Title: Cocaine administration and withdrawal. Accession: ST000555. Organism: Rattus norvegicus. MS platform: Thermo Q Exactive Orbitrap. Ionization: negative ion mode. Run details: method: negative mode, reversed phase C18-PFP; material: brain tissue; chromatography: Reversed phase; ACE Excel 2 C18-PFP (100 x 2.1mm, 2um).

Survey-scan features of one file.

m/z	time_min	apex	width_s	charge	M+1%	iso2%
766.2	1.42	6.3e3	4	-	-	-
374.1	1.43	3.0e4	2	1	24	-
380.2	1.43	2.3e4	2	-	-	-
592.9	1.43	7.0e3	2	-	-	-
476.0	1.44	2.5e4	2	1	31	-
125.0	1.44	5.2e3	2	-	-	-
454.2	1.45	2.0e4	2	1	23	-
160.0	1.45	1.3e4	2	-	-	-
290.1	1.45	1.1e4	2	-	-	-
422.2	1.45	8.3e3	2	-	-	-
389.1	1.45	5.9e3	3	1	37	-
400.1	1.46	1.2e4	3	1	28	-
769.0	1.46	1.0e4	2	1	40	-
317.2	1.46	8.0e3	2	-	-	-
236.1	1.46	2.1e4	2	1	15	29
453.2	1.46	1.4e4	2	-	-	-
494.8	1.46	1.2e4	2	1	33	29
272.2	1.46	1.1e4	2	1	12	-
224.1	1.46	1.0e4	2	-	-	-
482.2	1.46	7.2e3	2	-	-	-
118.1	1.46	6.3e3	2	-	-	-
243.2	1.47	2.9e4	2	-	-	-
440.2	1.47	1.2e4	2	1	31	-
244.2	1.47	8.7e3	2	-	-	-
394.1	1.47	7.1e3	2	-	-	-
167.0	1.48	3.0e4	3	1	11	-
350.1	1.48	2.6e4	5	1	21	15
465.3	1.48	1.4e4	2	-	-	-
687.1	1.48	5.6e3	4	-	-	-
166.1	1.48	5.4e3	4	-	-	-
791.0	1.48	5.3e3	6	-	-	-
324.2	1.49	3.1e4	2	1	15	9
221.2	1.49	2.4e4	2	1	9	-
219.1	1.49	1.2e4	2	-	-	-
629.0	1.49	7.9e3	2	1	41	-
757.7	1.49	6.4e3	3	-	-	-
438.1	1.49	5.9e3	2	-	-	-
206.0	1.49	2.3e4	2	1	18	-
622.1	1.49	1.3e4	3	1	57	-
301.1	1.49	1.1e4	2	-	-	-
289.1	1.49	9.3e3	2	-	-	-
475.2	1.49	8.7e3	3	-	-	-
419.2	1.49	5.3e3	3	-	-	-
259.2	1.50	1.4e4	2	1	19	-
302.1	1.50	1.2e4	2	-	-	-
700.2	1.50	8.9e3	2	-	-	-
257.1	1.51	2.7e4	2	1	25	-
274.1	1.51	2.0e4	2	-	-	-
476.2	1.51	1.2e4	4	1	30	-
854.0	1.51	8.0e3	3	-	-	-
389.2	1.51	5.7e3	2	-	-	-
503.1	1.52	1.6e4	2	1	18	-
228.1	1.52	1.3e4	2	-	-	-
680.0	1.52	1.1e4	3	-	-	-
755.7	1.52	1.1e4	2	-	-	-
627.1	1.52	8.2e3	2	1	39	-
972.8	1.52	7.2e3	3	-	-	-
833.1	1.52	6.7e3	3	-	-	-
197.1	1.52	6.0e3	19	-	-	-
227.1	1.52	5.5e3	3	-	-	-
451.2	1.52	5.3e3	5	-	-	-
736.0	1.53	3.7e4	3	1	29	-
567.2	1.53	2.9e4	2	-	-	-
681.1	1.53	1.1e4	2	1	61	-
606.2	1.53	5.7e3	3	1	45	-
468.2	1.53	5.3e3	2	-	-	-
330.1	1.53	2.5e4	2	-	-	-
835.1	1.53	2.3e4	2	1	20	16
712.0	1.53	7.4e3	2	-	-	-
865.3	1.53	6.4e3	3	-	-	-
359.2	1.53	5.4e3	2	-	-	-
802.1	1.54	2.5e4	3	-	-	-
597.9	1.54	1.3e4	2	-	-	-
544.0	1.54	8.6e3	3	-	-	-
551.1	1.54	8.0e3	3	-	-	-
301.2	1.54	6.5e3	2	-	-	-
743.7	1.55	8.2e3	2	-	-	-
632.8	1.55	7.2e3	3	-	-	-
557.2	1.55	6.1e3	2	-	-	-
411.1	1.55	5.4e3	4	-	-	-
859.0	1.56	2.2e4	2	-	-	-
420.2	1.56	1.6e4	2	1	20	-
229.1	1.56	1.3e4	2	1	24	-
264.2	1.56	7.1e3	2	-	-	-
436.2	1.56	7.1e3	3	-	-	-
372.2	1.56	3.0e4	2	1	17	-
591.2	1.56	1.7e4	3	1	59	14
663.8	1.56	1.4e4	2	1	56	-
393.1	1.56	1.2e4	2	-	-	-
712.9	1.56	1.0e4	2	1	39	-
810.1	1.56	8.9e3	2	-	-	-
568.2	1.56	6.9e3	5	-	-	-
656.1	1.56	6.1e3	2	-	-	-
761.0	1.57	3.1e4	2	1	37	-
369.2	1.57	2.8e4	2	1	19	-
753.0	1.57	1.5e4	1	-	-	-
378.2	1.57	1.0e4	2	-	-	-
478.2	1.57	7.3e3	3	-	-	-
409.2	1.57	6.9e3	2	-	-	-
668.0	1.57	5.4e3	3	-	-	-
750.1	1.57	5.3e3	3	-	-	-
259.2	1.58	3.0e4	2	-	-	-
934.8	1.58	1.5e4	2	1	39	-
126.0	1.58	1.2e4	2	-	-	-
128.1	1.58	6.6e3	2	-	-	-
169.3	1.58	6.0e3	2	-	-	-
243.1	1.58	6.0e3	3	-	-	-
652.3	1.58	5.5e3	3	1	44	-
284.1	1.59	2.3e4	3	-	-	-
694.9	1.59	2.1e4	1	1	41	-
977.7	1.59	1.9e4	2	1	70	-
896.0	1.59	1.4e4	2	1	45	-
663.0	1.59	1.2e4	3	-	-	-
825.0	1.59	9.8e3	2	1	52	-
881.9	1.59	7.9e3	2	-	-	-
453.2	1.59	6.4e3	7	-	-	-
288.1	1.59	5.9e3	3	-	-	-
870.1	1.59	5.7e3	3	1	63	-
316.1	1.60	2.1e4	2	-	-	-
768.9	1.60	2.0e4	1	1	29	-
330.1	1.60	1.1e4	2	-	-	-
612.0	1.60	1.0e4	4	1	26	-
295.1	1.60	6.6e3	2	-	-	-
666.0	1.60	5.8e3	3	-	-	-
383.2	1.60	2.3e4	2	1	24	-
228.0	1.60	1.1e4	2	-	-	-
315.2	1.60	7.9e3	4	-	-	-
240.1	1.60	5.4e3	1	-	-	-
393.1	1.61	1.5e4	2	1	25	-
435.1	1.61	1.0e4	4	-	-	-
452.1	1.61	9.6e3	7	-	-	-
256.2	1.61	8.2e3	3	-	-	-
447.2	1.61	6.0e3	3	-	-	-
251.1	1.62	3.4e4	2	1	10	-
436.2	1.62	1.4e4	2	-	-	-
245.1	1.62	9.4e3	2	-	-	-
162.0	1.62	8.6e3	2	1	21	-
137.0	1.62	8.2e3	5	-	-	-
325.2	1.62	6.8e3	1	-	-	-
618.3	1.62	6.2e3	5	-	-	-
590.1	1.63	1.4e4	1	-	-	-
677.3	1.63	8.5e3	3	1	49	28
434.1	1.63	8.2e3	9	-	-	-
158.1	1.63	7.2e3	2	-	-	-
454.2	1.63	7.0e3	2	1	42	-
484.9	1.63	1.1e4	3	-	-	-
542.3	1.63	1.0e4	2	1	50	-
386.2	1.63	5.3e3	3	-	-	-
972.1	1.63	5.3e3	4	-	-	-
619.1	1.64	2.0e4	3	1	43	10
164.1	1.64	1.7e4	2	-	-	-
316.1	1.64	1.6e4	2	1	32	-
833.9	1.64	1.2e4	2	-	-	-
486.0	1.64	1.0e4	3	1	35	-
549.0	1.64	7.6e3	2	-	-	-
442.0	1.64	7.4e3	3	1	43	-
429.2	1.64	6.9e3	3	-	-	-
555.1	1.64	6.5e3	2	1	52	-
300.1	1.64	5.9e3	3	-	-	-
157.1	1.65	3.1e4	2	-	-	-
437.3	1.65	1.6e4	2	1	18	15
421.1	1.65	1.2e4	3	1	18	-
650.1	1.65	1.1e4	2	1	47	-
407.2	1.65	7.7e3	2	-	-	-
933.4	1.66	2.1e4	2	1	44	22
175.1	1.66	1.6e4	4	-	-	-
269.1	1.66	1.0e4	2	-	-	-
544.0	1.66	8.1e3	2	-	-	-
764.1	1.66	7.8e3	2	1	29	-
418.2	1.66	6.6e3	2	-	-	-
464.2	1.66	5.9e3	2	-	-	-
250.1	1.67	3.1e4	2	-	-	-
174.1	1.67	7.8e3	3	-	-	-
242.0	1.67	7.7e3	2	-	-	-
777.2	1.67	6.1e3	4	-	-	-
461.1	1.67	5.5e3	3	-	-	-
160.0	1.67	3.3e4	2	-	-	-
475.1	1.67	1.8e4	2	1	28	21
259.1	1.67	1.7e4	2	1	16	-
227.1	1.67	1.5e4	2	-	-	-
266.2	1.67	1.2e4	2	-	-	-
350.2	1.67	6.8e3	2	-	-	-
384.2	1.67	6.8e3	3	-	-	-
400.2	1.68	2.8e4	2	1	22	-
635.3	1.68	9.5e3	2	1	50	-
757.2	1.68	9.0e3	2	-	-	-
488.2	1.68	8.6e3	4	1	52	-
395.2	1.68	7.0e3	3	-	-	-
365.2	1.68	5.9e3	3	-	-	-
263.1	1.68	5.4e3	3	-	-	-
738.9	1.69	2.9e4	2	1	38	15
314.1	1.69	2.7e4	3	1	23	-
761.2	1.69	1.4e4	3	1	36	27
467.1	1.69	1.1e4	2	-	-	-
684.0	1.69	8.1e3	2	1	51	-
229.2	1.69	7.9e3	2	-	-	-
244.1	1.69	5.1e3	3	-	-	-
976.5	1.70	6.4e3	3	-	-	-
331.1	1.70	5.7e3	3	-	-	-
627.0	1.70	5.7e3	2	-	-	-
257.1	1.70	1.9e4	2	-	-	-
256.2	1.70	1.8e4	3	-	-	-
194.1	1.70	1.5e4	2	1	21	-
125.0	1.70	1.2e4	2	-	-	-
274.1	1.70	1.0e4	3	-	-	-
447.2	1.70	6.7e3	3	-	-	-
553.1	1.70	5.2e3	2	-	-	-
258.1	1.71	2.8e4	2	-	-	-
499.2	1.71	1.1e4	2	-	-	-
281.2	1.71	1.1e4	2	-	-	-
454.2	1.71	7.9e3	4	-	-	-
876.1	1.71	5.9e3	3	-	-	-
288.1	1.72	1.3e4	2	-	-	-
251.1	1.72	5.8e3	2	-	-	-
221.1	1.72	5.5e3	2	-	-	-
400.1	1.73	2.2e4	2	1	41	-
469.3	1.73	9.3e3	2	1	37	-
549.2	1.73	7.0e3	2	-	-	-
383.2	1.74	2.7e4	2	1	28	-
362.2	1.74	1.9e4	2	1	22	-
468.2	1.74	7.2e3	3	-	-	-
719.4	1.74	9.8e3	2	1	39	-
547.0	1.74	7.3e3	2	1	48	-
696.0	1.74	6.7e3	2	-	-	-
513.9	1.74	5.6e3	2	-	-	-
398.2	1.75	7.8e3	3	1	30	-
562.2	1.75	7.4e3	3	-	-	-
790.2	1.75	6.9e3	3	-	-	-
693.9	1.75	6.4e3	1	-	-	-
313.1	1.76	2.6e4	2	-	-	-
257.1	1.76	2.0e4	2	-	-	-
541.9	1.76	1.2e4	2	1	34	-
560.1	1.76	9.8e3	2	1	43	-
252.2	1.76	8.5e3	2	-	-	-
544.0	1.76	6.1e3	2	-	-	-
590.2	1.76	5.8e3	2	1	48	-
977.1	1.77	1.1e4	4	1	88	-
545.1	1.77	1.1e4	2	1	37	-
352.1	1.77	7.5e3	2	1	35	-
718.7	1.77	5.8e3	4	-	-	-
467.2	1.77	5.8e3	4	-	-	-
738.7	1.78	2.5e4	2	1	45	-
684.2	1.78	1.7e4	2	1	38	25
551.1	1.78	6.1e3	3	-	-	-
101.0	1.78	5.2e3	33	-	-	-
190.1	1.78	3.4e4	2	1	17	-
130.1	1.78	2.9e4	2	1	15	-
900.1	1.78	2.6e4	3	1	53	-
593.3	1.78	1.4e4	2	1	36	19
458.3	1.78	9.0e3	2	1	26	-
700.1	1.78	5.2e3	4	-	-	-
607.2	1.79	2.7e4	3	1	52	-
609.2	1.79	1.9e4	3	1	19	-
902.0	1.79	1.6e4	2	1	44	15
390.2	1.79	1.5e4	3	1	29	-
661.2	1.79	8.9e3	4	-	-	-
522.2	1.79	8.5e3	3	-	-	-
916.2	1.79	7.3e3	4	1	34	-
623.2	1.79	6.0e3	2	1	61	-
922.4	1.79	5.7e3	3	1	64	-
395.1	1.80	3.4e4	1	1	18	12
153.1	1.81	1.2e4	2	-	-	-
187.2	1.81	1.1e4	2	-	-	-
419.2	1.81	9.0e3	3	-	-	-
637.0	1.81	5.3e3	1	-	-	-
428.2	1.81	5.2e3	3	-	-	-
529.4	1.82	5.7e3	2	-	-	-
240.0	1.83	1.3e4	2	-	-	-
443.2	1.83	1.1e4	2	-	-	-
444.1	1.83	6.1e3	2	-	-	-
597.9	1.83	5.3e3	1	-	-	-
759.1	1.84	3.3e4	2	-	-	-
436.3	1.84	2.7e4	3	1	20	-
341.0	1.84	1.3e4	2	1	17	-
593.1	1.84	1.1e4	3	-	-	-
386.2	1.84	9.2e3	2	-	-	-
270.0	1.84	1.0e4	2	-	-	-
304.2	1.84	6.3e3	3	1	32	-
352.1	1.85	2.4e4	2	1	24	16
761.1	1.85	6.3e3	7	-	-	-
265.1	1.85	6.2e3	2	-	-	-
374.2	1.85	6.2e3	3	-	-	-
309.0	1.85	5.5e3	2	-	-	-
272.1	1.86	2.1e4	2	1	26	-
530.2	1.87	6.8e3	5	-	-	-
241.0	1.88	2.9e4	2	1	21	-
356.0	1.88	2.2e4	2	1	29	-
125.0	1.88	1.8e4	2	-	-	-
194.1	1.88	5.6e3	3	-	-	-
284.2	1.88	5.3e3	5	-	-	-
414.1	1.88	3.4e4	2	1	31	-
774.9	1.88	1.7e4	2	-	-	-
551.1	1.88	1.0e4	2	1	39	-
332.2	1.88	7.2e3	3	-	-	-
529.2	1.88	7.0e3	4	-	-	-
349.1	1.88	7.0e3	2	-	-	-
526.2	1.89	2.7e4	2	1	35	-
345.0	1.89	2.4e4	1	1	24	-
540.4	1.89	2.3e4	1	1	56	24
215.2	1.89	2.1e4	2	-	-	-
715.3	1.89	2.1e4	2	1	53	16
231.2	1.89	1.5e4	2	1	26	-
491.0	1.89	1.3e4	2	-	-	-
385.2	1.89	1.2e4	2	-	-	-
367.3	1.89	1.2e4	1	-	-	-
331.1	1.89	1.1e4	2	-	-	-
154.1	1.89	9.7e3	2	-	-	-
596.3	1.89	9.6e3	3	1	26	-
560.2	1.89	8.6e3	3	-	-	-
602.3	1.89	6.5e3	2	-	-	-
521.2	1.89	6.2e3	4	-	-	-
387.2	1.89	5.7e3	3	-	-	-
798.0	1.89	5.3e3	5	-	-	-
245.1	1.90	2.3e4	2	-	-	-
187.1	1.90	1.5e4	2	-	-	-
315.2	1.90	1.1e4	2	1	33	-
192.1	1.90	9.5e3	3	1	21	-
170.1	1.90	9.4e3	2	-	-	-
318.1	1.90	9.1e3	2	-	-	-
344.2	1.90	8.0e3	2	-	-	-
413.1	1.90	7.5e3	4	-	-	-
490.4	1.90	7.3e3	3	-	-	-
457.1	1.90	5.9e3	3	-	-	-
617.4	1.90	5.8e3	2	-	-	-
240.1	1.91	1.6e4	2	-	-	-
990.4	1.91	1.3e4	3	-	-	-
234.1	1.91	8.1e3	2	-	-	-
532.3	1.91	6.7e3	4	-	-	-
311.1	1.91	6.5e3	2	-	-	-
359.2	1.91	9.3e3	3	-	-	-
691.2	1.91	9.3e3	2	-	-	-
210.1	1.91	7.6e3	4	-	-	-
298.2	1.91	7.2e3	3	-	-	-
524.3	1.91	7.0e3	3	1	43	-
523.3	1.91	6.7e3	3	-	-	-
732.2	1.91	6.5e3	2	-	-	-
235.1	1.91	5.6e3	2	-	-	-
228.1	1.91	5.2e3	2	-	-	-
684.1	1.92	2.1e4	2	1	26	-
516.3	1.92	1.9e4	3	1	36	-
322.1	1.92	1.5e4	1	1	26	-
314.2	1.92	1.4e4	2	-	-	-
556.1	1.92	1.3e4	3	1	33	-
518.3	1.92	1.2e4	2	-	-	-
308.2	1.92	1.2e4	2	-	-	-
375.2	1.92	1.1e4	2	-	-	-
473.3	1.92	1.0e4	3	-	-	-
536.2	1.92	9.8e3	2	1	47	-
486.8	1.92	8.8e3	3	-	-	-
349.2	1.92	8.1e3	3	-	-	-
326.2	1.92	7.5e3	2	1	24	-
301.2	1.92	7.5e3	2	-	-	-
259.1	1.92	7.3e3	3	-	-	-
417.2	1.92	7.1e3	4	-	-	-
474.2	1.92	7.0e3	2	-	-	-
350.3	1.92	6.4e3	5	-	-	-
348.3	1.92	6.3e3	3	-	-	-
497.2	1.92	6.3e3	3	-	-	-
901.4	1.92	6.2e3	2	-	-	-
262.1	1.92	6.1e3	2	-	-	-
325.3	1.92	5.9e3	2	-	-	-
738.3	1.92	5.5e3	5	-	-	-
743.2	1.92	5.2e3	10	-	-	-
147.1	1.93	1.9e4	2	-	-	-
293.2	1.93	1.8e4	2	1	27	22
351.2	1.93	1.6e4	3	-	-	-
563.2	1.93	1.3e4	2	1	28	26
335.2	1.93	1.1e4	2	1	29	-
355.2	1.93	8.9e3	2	-	-	-
201.1	1.93	7.5e3	2	-	-	-
723.3	1.93	5.9e3	3	-	-	-
605.2	1.93	5.6e3	4	-	-	-
676.3	1.93	5.4e3	4	-	-	-
721.2	1.93	5.3e3	6	-	-	-
279.1	1.93	5.2e3	4	-	-	-
194.2	1.94	1.3e4	2	-	-	-
932.2	1.94	6.5e3	1	-	-	-
955.3	1.94	6.1e3	5	-	-	-
803.6	1.94	1.7e4	2	-	-	-
675.3	1.94	5.5e3	4	-	-	-
388.2	1.94	5.4e3	6	-	-	-
434.1	1.95	2.9e4	2	1	22	-
862.2	1.95	2.0e4	3	1	46	20
178.1	1.96	2.9e4	2	-	-	-
358.2	1.96	1.4e4	3	-	-	-
445.1	1.96	5.8e3	4	-	-	-
574.3	1.96	5.2e3	6	-	-	-
489.0	1.97	3.0e4	2	1	23	-
533.0	1.97	2.3e4	2	-	-	-
555.1	1.97	9.2e3	2	-	-	-
430.1	1.97	6.9e3	2	-	-	-
652.9	1.97	5.9e3	3	-	-	-
350.0	1.97	5.2e3	2	-	-	-
438.2	1.98	1.2e4	2	1	32	-
300.2	1.98	1.0e4	2	-	-	-
306.1	1.98	9.3e3	2	-	-	-
729.1	1.98	6.9e3	4	-	-	-
745.2	1.98	7.9e3	2	-	-	-
186.1	1.98	6.9e3	1	-	-	-
842.2	1.98	6.2e3	6	-	-	-
